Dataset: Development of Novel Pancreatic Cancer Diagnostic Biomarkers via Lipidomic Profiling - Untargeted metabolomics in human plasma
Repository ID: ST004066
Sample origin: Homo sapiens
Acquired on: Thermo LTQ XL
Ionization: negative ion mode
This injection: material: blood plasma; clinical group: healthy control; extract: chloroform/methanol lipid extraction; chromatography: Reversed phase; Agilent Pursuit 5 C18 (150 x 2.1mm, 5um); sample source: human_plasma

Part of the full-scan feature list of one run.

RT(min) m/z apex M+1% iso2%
5.19 157.011 4.4e4 - -
5.19 430.352 3.4e4 - -
5.20 384.933 4.3e4 - -
5.20 154.974 2.9e4 - -
5.20 129.975 2.7e4 - -
5.24 491.338 6.8e4 35 -
5.24 238.930 2.9e4 - -
5.25 102.957 4.5e4 - -
5.30 591.387 9.1e4 - -
5.31 283.263 1.6e5 - -
5.33 367.239 4.0e5 17 -
5.33 393.238 1.3e5 - -
5.33 835.529 1.2e5 48 -
5.33 353.304 6.4e4 - -
5.33 293.174 6.1e4 - -
5.34 370.277 1.3e5 - -
5.35 139.006 7.3e4 - -
5.35 282.969 6.2e4 - -
5.36 343.993 1.2e5 - -
5.36 909.544 6.7e4 - -
5.36 457.236 6.0e4 - -
5.36 465.302 6.4e4 - -
5.39 885.544 5.8e5 57 16
5.39 145.748 5.4e4 - -
5.40 115.159 7.0e4 - -
5.40 115.180 5.1e4 - -
5.40 115.139 4.6e4 - -
5.40 77.102 4.0e4 - -
5.41 77.095 3.7e4 - -
5.43 863.550 4.1e4 - -
5.45 293.174 5.5e4 - -
5.46 172.966 4.1e4 - -
5.46 218.971 3.7e4 - -
5.47 861.545 2.7e5 49 -
5.47 192.972 4.8e4 - -
5.49 115.146 4.6e4 - -
5.49 115.166 2.9e4 - -
5.52 327.263 1.1e5 - -
5.57 717.514 2.4e4 - -
5.63 888.563 2.2e4 - -
